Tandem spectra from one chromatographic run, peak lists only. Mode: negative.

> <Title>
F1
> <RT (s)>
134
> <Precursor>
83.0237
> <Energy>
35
# m/z	Height
66.9580	3667
83.0238	9999
$$$$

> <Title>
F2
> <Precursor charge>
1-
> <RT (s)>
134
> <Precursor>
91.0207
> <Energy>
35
# m/z	Height
50.0024	618
59.9660	1553
74.9895	9999
75.9609	1504
91.0208	4899
$$$$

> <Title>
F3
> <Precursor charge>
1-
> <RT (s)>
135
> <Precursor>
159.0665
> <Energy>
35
# m/z	Height
59.0126	771
61.9872	594
65.0132	3740
75.0039	1426
78.9176	9442
87.0440	718
89.0132	655
90.0084	652
91.0289	1272
93.0000	839
93.0526	684
95.0101	2295
105.0446	469
106.0398	5039
113.0960	1784
115.0755	674
117.0444	465
118.0398	2447
118.9408	657
119.0478	1246
132.0195	908
132.0556	5864
133.0096	614
133.0509	1156
139.0002	1288
144.0429	636
151.0377	551
159.0666	9999
$$$$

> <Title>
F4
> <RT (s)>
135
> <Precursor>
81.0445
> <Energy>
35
# m/z	Height
64.0180	586
65.0133	1918
81.0445	9999
$$$$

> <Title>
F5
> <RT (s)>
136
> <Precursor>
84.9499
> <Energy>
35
# m/z	Height
68.9550	491
84.9499	9999
$$$$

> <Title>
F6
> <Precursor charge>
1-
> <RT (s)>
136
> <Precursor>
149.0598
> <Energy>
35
# m/z	Height
78.9578	1451
81.0443	233
86.9854	213
105.0697	5146
106.0399	387
107.0489	246
119.0492	511
149.0598	9999
$$$$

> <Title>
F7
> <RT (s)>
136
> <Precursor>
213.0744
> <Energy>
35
# m/z	Height
63.9612	964
64.9690	1966
65.9684	165
66.9648	82
92.0493	272
93.0527	323
136.0427	300
137.0462	156
141.0005	342
142.0041	491
146.0965	93
147.0999	817
148.1121	159
149.1155	1141
156.0116	149
157.0153	193
213.0779	9999
$$$$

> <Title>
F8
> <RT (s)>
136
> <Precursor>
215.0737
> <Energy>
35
# m/z	Height
65.9570	1012
66.9648	2381
92.0493	235
93.0525	361
138.0385	257
139.0419	167
142.9961	389
143.9997	542
144.0081	534
147.0999	877
149.1154	1274
151.0191	138
158.0074	228
159.0107	242
171.1017	199
199.9874	149
215.0734	9999
$$$$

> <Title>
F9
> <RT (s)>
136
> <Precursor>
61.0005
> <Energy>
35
# m/z	Height
60.9918	9999
$$$$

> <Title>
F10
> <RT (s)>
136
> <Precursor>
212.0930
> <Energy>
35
# m/z	Height
63.9612	4956
64.9690	9999
92.0493	2870
93.0333	411
136.0426	2218
141.0005	4385
146.0964	3768
148.1121	6372
156.0115	1920
$$$$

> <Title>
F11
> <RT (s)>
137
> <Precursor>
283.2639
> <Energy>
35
# m/z	Height
216.1850	135
283.2641	9999
$$$$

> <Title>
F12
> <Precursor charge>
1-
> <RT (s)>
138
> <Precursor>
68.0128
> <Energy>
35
# m/z	Height
50.0024	3708
65.9973	341
68.0129	9999
$$$$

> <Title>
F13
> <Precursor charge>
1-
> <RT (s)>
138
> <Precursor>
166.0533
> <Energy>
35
# m/z	Height
79.9561	4870
80.9639	381
166.0534	9999
$$$$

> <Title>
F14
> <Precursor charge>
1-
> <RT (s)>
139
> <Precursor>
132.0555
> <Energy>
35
# m/z	Height
50.0024	408
64.0180	470
65.0132	1075
67.0289	6567
77.0131	408
81.0445	2385
91.0289	9999
93.0001	649
105.0445	2934
132.0556	9228
$$$$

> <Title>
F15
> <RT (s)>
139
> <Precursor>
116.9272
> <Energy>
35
# m/z	Height
99.9245	1975
116.9273	9999
$$$$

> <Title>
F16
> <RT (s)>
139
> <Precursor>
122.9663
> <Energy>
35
# m/z	Height
56.9946	3159
58.0286	1531
59.9841	1091
63.0691	543
64.0181	1216
65.0132	771
76.0225	498
79.0362	579
81.0446	9999
82.0286	3069
82.0397	856
82.9530	1000
96.0443	752
101.9157	676
$$$$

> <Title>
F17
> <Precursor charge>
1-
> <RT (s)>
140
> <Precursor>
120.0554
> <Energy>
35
# m/z	Height
61.9871	110
65.0133	281
65.9973	104
68.9969	101
79.0289	478
83.0450	62
93.0079	79
93.0444	130
105.0320	95
118.0397	85
120.0555	9999
$$$$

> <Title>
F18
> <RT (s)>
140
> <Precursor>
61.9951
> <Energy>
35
# m/z	Height
60.9919	90
61.9871	9999
61.9952	5302
$$$$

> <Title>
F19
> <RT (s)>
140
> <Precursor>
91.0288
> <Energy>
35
# m/z	Height
59.9661	1330
74.9895	9999
75.9610	744
91.0289	1186
$$$$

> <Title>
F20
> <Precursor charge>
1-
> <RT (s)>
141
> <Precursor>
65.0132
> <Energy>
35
# m/z	Height
64.0055	239
64.9691	96
65.0133	9999
$$$$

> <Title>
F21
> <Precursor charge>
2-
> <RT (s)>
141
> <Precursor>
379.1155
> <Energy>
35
# m/z	Height
96.9589	9999
379.1155	2431
661.2710	790
$$$$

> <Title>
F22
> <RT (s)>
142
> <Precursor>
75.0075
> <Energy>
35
# m/z	Height
59.9661	9999
75.0075	1881
$$$$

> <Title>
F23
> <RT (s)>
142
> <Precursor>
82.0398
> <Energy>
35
# m/z	Height
64.0180	691
65.9215	216
65.9973	915
66.0085	1128
66.0167	454
66.9563	205
66.9580	1461
82.0398	9999
$$$$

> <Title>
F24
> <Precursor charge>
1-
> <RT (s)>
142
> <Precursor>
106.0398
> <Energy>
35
# m/z	Height
64.0180	1044
65.0133	1396
79.0289	77
106.0398	9999
$$$$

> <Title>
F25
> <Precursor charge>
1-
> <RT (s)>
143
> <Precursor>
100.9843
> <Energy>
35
# m/z	Height
56.9946	9999
58.0286	4709
60.9919	5390
69.0780	2232
74.9925	4751
$$$$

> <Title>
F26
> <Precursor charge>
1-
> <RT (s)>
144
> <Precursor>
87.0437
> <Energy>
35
# m/z	Height
59.0678	306
66.9698	351
72.9911	369
87.0439	9999
$$$$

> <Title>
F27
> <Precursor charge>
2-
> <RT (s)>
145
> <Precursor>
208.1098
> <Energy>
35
# m/z	Height
61.9871	1997
71.0127	1813
93.0440	421
111.0803	1444
115.0024	2159
121.0284	2763
125.0961	1044
168.0493	460
186.1148	9999
186.6165	2012
187.0963	416
208.1099	9579
301.2171	3127
302.2215	464
313.2171	1518
328.2407	432
$$$$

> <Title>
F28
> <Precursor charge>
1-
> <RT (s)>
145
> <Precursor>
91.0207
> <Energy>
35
# m/z	Height
59.9661	1007
74.9896	9999
75.9610	445
91.0209	2595
$$$$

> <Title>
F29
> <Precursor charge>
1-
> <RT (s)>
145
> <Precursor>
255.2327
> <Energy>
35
# m/z	Height
217.9076	67
255.2328	9999
$$$$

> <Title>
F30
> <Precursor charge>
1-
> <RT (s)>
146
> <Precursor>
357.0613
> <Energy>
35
# m/z	Height
121.0283	9999
181.0652	871
225.0551	647
313.0719	896
357.0617	3891
$$$$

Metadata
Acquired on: Q Exactive
Sample: setting: Puget Sound seawater, 8 m depth, summer; latitude and longitude as deposited: 48.15 N, 123.01 W; treatment: unamended control (no labelled homarine); method: HILIC negative mode DDA; time: 0 hours; material: marine particulate matter on filter
Project: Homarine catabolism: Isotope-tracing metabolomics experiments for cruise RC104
